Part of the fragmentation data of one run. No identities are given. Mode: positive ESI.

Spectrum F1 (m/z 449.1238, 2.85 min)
**below 5%** 231.089 / 418.058 / 185.098 / 243.116 / 405.141
**5-30%** 217.104 / 155.092 / 313.107 / 293.160 / 349.334 / 159.005 / 137.039 / 371.136
**above 30% of base peak** 449.126

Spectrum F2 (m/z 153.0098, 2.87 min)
**5-30%** 137.926 / 78.995 / 79.020 / 115.019 / 88.991 / 87.908 / 104.994 / 141.984 / 74.935
**above 30% of base peak** 97.008 / 140.979 / 123.006 / 108.991 / 101.012

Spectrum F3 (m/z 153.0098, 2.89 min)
**5-30%** 118.016 / 72.937 / 123.005 / 140.976 / 141.013 / 74.930 / 118.995 / 141.989 / 143.001 / 88.996 / 150.966 / 122.971
**above 30% of base peak** 97.008 / 78.996

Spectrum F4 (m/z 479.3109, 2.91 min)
**5-30%** 316.228 / 330.247 / 462.304 / 119.083 / 133.066 / 96.043 / 220.165 / 156.092 / 157.101 / 228.126
**above 30% of base peak** 479.316 / 461.301 / 114.056 / 132.064

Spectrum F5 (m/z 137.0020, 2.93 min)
**5-30%** 87.929 / 100.982 / 95.089 / 120.962 / 125.011 / 107.008 / 80.013
**above 30% of base peak** 95.009 / 86.992 / 95.998 / 104.014 / 86.003 / 116.005 / 77.987

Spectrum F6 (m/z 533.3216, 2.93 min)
**below 5%** 140.072
**5-30%** 186.076 / 142.086 / 487.315 / 158.081 / 473.301 / 119.086 / 112.076 / 232.168 / 515.318 / 298.218 / 168.064
**above 30% of base peak** 533.325 / 316.229

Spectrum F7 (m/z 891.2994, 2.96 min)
**below 5%** 372.117 / 456.138 / 284.102
**5-30%** 371.110 / 458.152 / 283.093 / 369.133
**above 30% of base peak** 457.149

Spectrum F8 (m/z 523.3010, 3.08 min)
**5-30%** 121.065 / 119.085 / 130.048 / 330.243 / 232.169 / 176.054 / 112.039 / 218.157 / 477.292 / 175.145 / 157.100
**above 30% of base peak** 523.305 / 505.292 / 316.229

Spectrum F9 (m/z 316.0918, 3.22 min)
**5-30%** 79.021 / 159.022 / 134.978 / 217.083 / 152.988 / 239.072 / 189.023 / 241.080 / 160.028 / 196.049 / 206.043 / 148.995
**above 30% of base peak** 247.084 / 238.079

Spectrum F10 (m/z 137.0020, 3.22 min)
**below 5%** 97.136 / 105.006 / 90.000
**5-30%** 77.987 / 86.003 / 116.006 / 76.999 / 107.001 / 118.950 / 95.972
**above 30% of base peak** 86.992 / 95.008 / 95.998 / 104.014

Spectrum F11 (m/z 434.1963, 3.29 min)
**5-30%** 300.102 / 262.087 / 119.086 / 392.150 / 332.129 / 266.082 / 304.104 / 248.068 / 314.119
**above 30% of base peak** 434.197 / 416.241 / 280.096 / 342.116 / 398.234

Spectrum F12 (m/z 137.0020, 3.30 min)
**below 5%** 87.931 / 95.965 / 89.999 / 120.965 / 102.953
**5-30%** 77.987 / 125.011 / 116.007 / 97.004
**above 30% of base peak** 95.009 / 86.994 / 95.999 / 104.015 / 86.003

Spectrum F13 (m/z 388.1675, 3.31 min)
**5-30%** 349.164 / 358.667 / 279.135 / 109.107
**above 30% of base peak** 152.989 / 358.165 / 134.980 / 310.154 / 79.021 / 171.000 / 119.087 / 105.069 / 295.127 / 159.121

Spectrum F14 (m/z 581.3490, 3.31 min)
**5-30%** 503.333 / 159.118 / 173.133 / 157.101 / 145.101 / 467.315 / 95.087 / 161.131 / 163.148 / 107.087 / 147.121 / 249.152
**above 30% of base peak** 79.021 / 267.161

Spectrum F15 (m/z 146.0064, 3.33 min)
**5-30%** 107.994 / 96.003 / 86.923
**above 30% of base peak** 95.009 / 86.993 / 86.003 / 72.936 / 104.012 / 90.948 / 76.999 / 87.997 / 134.920 / 117.974 / 88.967

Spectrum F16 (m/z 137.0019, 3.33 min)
**below 5%** 87.927 / 87.993
**5-30%** 125.010 / 116.005 / 97.001 / 109.987
**above 30% of base peak** 95.010 / 86.992 / 95.997 / 104.013 / 86.002 / 77.988

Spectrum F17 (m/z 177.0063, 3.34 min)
**5-30%** 86.003 / 116.006 / 117.005 / 105.012 / 125.011 / 87.001 / 87.994 / 147.005 / 118.001 / 97.003 / 126.008
**above 30% of base peak** 95.009 / 104.013 / 96.006

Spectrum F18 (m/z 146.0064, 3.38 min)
**5-30%** 86.002 / 88.968 / 134.922 / 104.012 / 108.958 / 106.928 / 106.959 / 118.923 / 73.937 / 112.026 / 116.910
**above 30% of base peak** 95.010 / 90.948 / 86.993

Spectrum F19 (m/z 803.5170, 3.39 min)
**5-30%** 403.270 / 166.086 / 366.245 / 385.258 / 300.195 / 185.132 / 179.142 / 173.132 / 213.126 / 342.248 / 227.140 / 284.203
**above 30% of base peak** 402.265 / 384.255

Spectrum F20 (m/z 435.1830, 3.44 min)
**5-30%** 339.159 / 267.103 / 271.097 / 358.173 / 307.131 / 199.076 / 227.067 / 241.084 / 252.080 / 200.082 / 99.080
**above 30% of base peak** 357.169 / 79.020 / 259.096

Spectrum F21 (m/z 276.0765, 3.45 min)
**5-30%** 150.019 / 239.074 / 162.033 / 197.055 / 173.033 / 237.070 / 181.039
**above 30% of base peak** 225.081 / 216.074 / 168.026 / 246.074 / 79.021 / 172.029 / 198.028

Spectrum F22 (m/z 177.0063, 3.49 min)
**5-30%** 86.003 / 105.013 / 96.006 / 116.005 / 117.999 / 117.002 / 147.004 / 126.009 / 125.012 / 97.003 / 76.999 / 146.008
**above 30% of base peak** 95.009 / 104.014

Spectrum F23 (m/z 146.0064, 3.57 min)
**5-30%** 70.957 / 134.918 / 136.917 / 138.928 / 77.974 / 91.950 / 87.009
**above 30% of base peak** 86.993 / 86.005 / 95.009 / 104.013 / 95.998 / 116.006 / 90.948

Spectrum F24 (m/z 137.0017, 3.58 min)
**below 5%** 100.000 / 98.958 / 97.000
**5-30%** 86.001 / 105.006 / 125.009 / 87.926 / 116.007 / 110.000
**above 30% of base peak** 95.999 / 86.992 / 95.010 / 77.987 / 104.013

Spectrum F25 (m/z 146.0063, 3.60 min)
**5-30%** 70.957 / 88.969 / 116.910 / 108.957 / 134.922 / 85.982 / 117.903 / 78.012
**above 30% of base peak** 95.009 / 104.016 / 95.998 / 86.003 / 90.947 / 86.991

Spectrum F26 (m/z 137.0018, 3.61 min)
**below 5%** 108.960 / 102.953
**5-30%** 86.003 / 116.006 / 97.004 / 87.997 / 106.999 / 77.984 / 71.100
**above 30% of base peak** 95.009 / 95.998 / 86.993 / 104.014

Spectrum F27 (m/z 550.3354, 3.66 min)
**below 5%** 194.118 / 119.051
**5-30%** 532.333 / 550.342 / 281.105 / 248.123 / 235.099 / 267.143 / 206.114 / 313.150 / 93.070 / 173.055
**above 30% of base peak** 266.138 / 312.145

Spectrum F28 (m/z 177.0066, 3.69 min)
**5-30%** 116.007 / 97.002 / 126.009 / 117.003 / 105.013 / 87.000 / 125.011 / 108.993 / 118.000 / 107.000
**above 30% of base peak** 95.009 / 104.014 / 96.008 / 86.004

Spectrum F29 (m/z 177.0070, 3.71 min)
**5-30%** 96.005 / 126.010 / 116.006 / 118.001 / 86.004 / 105.013 / 86.996 / 117.006 / 97.004 / 76.999 / 125.010 / 108.994
**above 30% of base peak** 95.009 / 104.014

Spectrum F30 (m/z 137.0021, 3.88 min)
**5-30%** 77.987 / 86.003 / 99.003 / 97.001 / 76.997 / 87.994 / 105.002 / 109.986 / 77.975 / 113.018
**above 30% of base peak** 95.009 / 95.999 / 86.993 / 104.015

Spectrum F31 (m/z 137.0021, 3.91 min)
**below 5%** 96.974 / 76.997
**5-30%** 77.989 / 97.003 / 72.968 / 86.971 / 101.999
**above 30% of base peak** 95.009 / 95.999 / 86.992 / 104.014 / 86.003

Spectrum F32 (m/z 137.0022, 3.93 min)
**5-30%** 116.004 / 107.001 / 78.991 / 96.999 / 116.995 / 109.005 / 76.997 / 87.993
**above 30% of base peak** 95.998 / 86.005 / 104.015 / 95.009 / 86.992 / 77.988

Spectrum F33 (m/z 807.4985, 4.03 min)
**below 5%** 314.185
**5-30%** 416.250 / 313.180 / 417.253
**above 30% of base peak** 415.245

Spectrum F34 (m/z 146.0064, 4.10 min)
**5-30%** 86.003 / 117.924 / 107.002 / 136.919 / 116.992 / 134.921 / 138.916 / 71.952
**above 30% of base peak** 104.013 / 95.009 / 86.994 / 95.999

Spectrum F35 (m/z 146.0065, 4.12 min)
**5-30%** 69.934 / 105.002 / 90.003 / 138.980 / 71.933 / 77.989 / 96.996 / 118.992 / 116.057
**above 30% of base peak** 104.016 / 86.002 / 95.999 / 95.009 / 107.974

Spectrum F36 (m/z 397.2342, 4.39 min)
**below 5%** 296.172 / 157.064 / 135.013 / 228.159 / 286.801 / 170.958 / 167.073 / 116.987 / 188.124 / 369.111 / 212.963 / 221.108
**above 30% of base peak** 397.235 / 295.167

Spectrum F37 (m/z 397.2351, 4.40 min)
**below 5%** 296.164 / 204.976 / 159.043 / 209.074 / 111.119
**above 30% of base peak** 397.234 / 295.167

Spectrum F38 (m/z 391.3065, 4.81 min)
**below 5%** 117.074 / 153.957 / 155.955 / 75.030 / 95.016 / 107.017 / 93.038 / 99.065 / 132.069 / 154.969 / 145.102 / 87.026
**5-30%** 79.019
**above 30% of base peak** 391.307

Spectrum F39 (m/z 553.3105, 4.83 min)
**below 5%** 299.062
**5-30%** 364.176 / 420.237 / 252.048 / 476.303 / 308.113 / 175.017
**above 30% of base peak** 363.173 / 251.047 / 419.236 / 307.111 / 475.299

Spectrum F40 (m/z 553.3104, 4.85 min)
**below 5%** 147.117 / 225.047 / 355.071 / 308.112
**5-30%** 364.173 / 420.239 / 252.051 / 476.298
**above 30% of base peak** 363.174 / 251.045 / 307.109 / 419.233 / 475.299

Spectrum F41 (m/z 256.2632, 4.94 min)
**5-30%** 79.021 / 178.946 / 133.963 / 177.951 / 157.976 / 102.949 / 158.956 / 160.950 / 170.949 / 84.075 / 154.161 / 98.096 / 210.267
**above 30% of base peak** 256.260

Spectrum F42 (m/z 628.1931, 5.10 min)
**5-30%** 167.054 / 372.104 / 283.037 / 297.080
**above 30% of base peak** 299.061 / 355.071 / 225.043 / 73.046 / 223.065 / 371.103 / 285.009 / 356.070 / 149.046 / 359.031

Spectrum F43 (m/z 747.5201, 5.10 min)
**below 5%** 133.091 / 83.050 / 249.206 / 367.095 / 474.740 / 255.066 / 582.362 / 79.054 / 333.193 / 89.052 / 271.121 / 231.208 / 270.316
**above 30% of base peak** 747.522

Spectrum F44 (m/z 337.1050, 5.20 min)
**5-30%** 255.849 / 108.023 / 276.987 / 182.105 / 218.869 / 116.969 / 164.961 / 218.901 / 208.096 / 172.923 / 256.244 / 205.874 / 308.902
**above 30% of base peak** 337.107

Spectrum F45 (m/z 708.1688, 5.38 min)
**below 5%** 227.032 / 472.363 / 374.099 / 73.047 / 565.239 / 474.390 / 236.147 / 187.149 / 625.727 / 228.045 / 93.057 / 162.129 / 245.063
**above 30% of base peak** 708.171

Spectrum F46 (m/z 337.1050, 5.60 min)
**5-30%** 155.989 / 294.939 / 86.097 / 185.097 / 264.772 / 97.066 / 277.180 / 303.312 / 204.886 / 214.882 / 130.916 / 153.093 / 290.895
**above 30% of base peak** 337.108

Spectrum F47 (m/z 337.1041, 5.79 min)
**5-30%** 298.905 / 170.964 / 216.088 / 79.019 / 141.944 / 307.138 / 72.044 / 172.991 / 165.975 / 212.863 / 95.087 / 135.116 / 184.974
**above 30% of base peak** 337.104

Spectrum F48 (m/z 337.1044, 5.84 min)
**5-30%** 144.978 / 171.961 / 214.952 / 260.285 / 264.101 / 232.994 / 154.986 / 277.143 / 296.323 / 198.953 / 291.156 / 154.967 / 155.988
**above 30% of base peak** 337.106

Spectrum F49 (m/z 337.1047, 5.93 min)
**5-30%** 83.089 / 210.002 / 154.963 / 72.068 / 225.037 / 95.084 / 174.988 / 258.967 / 135.111 / 168.997 / 157.014 / 184.954
**above 30% of base peak** 337.104 / 153.992

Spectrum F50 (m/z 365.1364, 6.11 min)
**below 5%** 194.849 / 342.011 / 95.943 / 242.864 / 282.865 / 130.160 / 121.107
**5-30%** 300.877 / 155.948 / 290.895 / 115.965 / 283.992 / 229.961
**above 30% of base peak** 365.137

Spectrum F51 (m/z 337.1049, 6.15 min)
**5-30%** 152.955 / 198.958 / 151.123 / 228.968 / 258.988 / 181.001 / 132.991 / 131.047 / 109.101 / 279.157 / 153.958 / 170.971 / 182.942
**above 30% of base peak** 337.105

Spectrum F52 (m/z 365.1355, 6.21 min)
**below 5%** 326.998 / 131.157 / 155.948
**5-30%** 300.885 / 304.886 / 124.934 / 290.893 / 181.975 / 182.902 / 302.884 / 70.891 / 229.015 / 277.912
**above 30% of base peak** 365.139

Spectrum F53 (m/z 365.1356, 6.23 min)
**below 5%** 311.975 / 230.083 / 110.955
**5-30%** 300.875 / 184.888 / 272.888 / 360.658 / 290.897 / 90.976 / 139.043 / 284.288 / 172.874 / 172.963
**above 30% of base peak** 365.133

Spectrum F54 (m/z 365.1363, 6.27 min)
**5-30%** 286.874 / 272.819 / 155.953 / 342.949 / 154.946 / 243.097 / 119.081 / 172.958 / 318.881 / 288.898 / 267.989 / 272.884 / 327.008
**above 30% of base peak** 365.140

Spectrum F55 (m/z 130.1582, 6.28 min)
**5-30%** 95.946 / 126.965 / 101.948
**above 30% of base peak** 130.157

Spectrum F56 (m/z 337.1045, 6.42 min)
**5-30%** 230.976 / 160.922 / 242.854 / 234.864 / 134.061 / 79.012 / 151.004 / 155.988 / 290.896 / 276.984 / 154.965 / 120.923 / 268.995
**above 30% of base peak** 337.106

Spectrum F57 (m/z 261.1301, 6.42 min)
**5-30%** 154.948 / 176.001 / 228.894 / 92.947 / 256.886 / 172.956 / 170.992 / 233.900 / 194.012 / 164.108 / 170.957 / 79.021 / 105.065
**above 30% of base peak** 261.129

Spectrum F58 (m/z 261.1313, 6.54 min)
**5-30%** 172.957 / 194.009 / 156.965 / 123.045 / 152.983 / 74.939 / 176.000 / 171.993 / 92.914 / 154.951 / 124.939 / 122.939
**above 30% of base peak** 261.129 / 170.998

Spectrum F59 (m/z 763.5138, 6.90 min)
**5-30%** 686.444
**above 30% of base peak** 685.438 / 101.071 / 102.128

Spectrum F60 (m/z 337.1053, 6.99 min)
**5-30%** 154.967 / 152.954 / 132.988 / 198.956 / 276.992 / 95.087 / 132.924 / 162.950 / 278.984 / 200.954 / 226.072 / 149.016 / 232.998
**above 30% of base peak** 337.109

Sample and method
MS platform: Maxis II HD Bruker q-TOF
Preparation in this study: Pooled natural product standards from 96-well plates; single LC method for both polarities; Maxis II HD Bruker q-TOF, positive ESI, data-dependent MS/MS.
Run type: standard
Title: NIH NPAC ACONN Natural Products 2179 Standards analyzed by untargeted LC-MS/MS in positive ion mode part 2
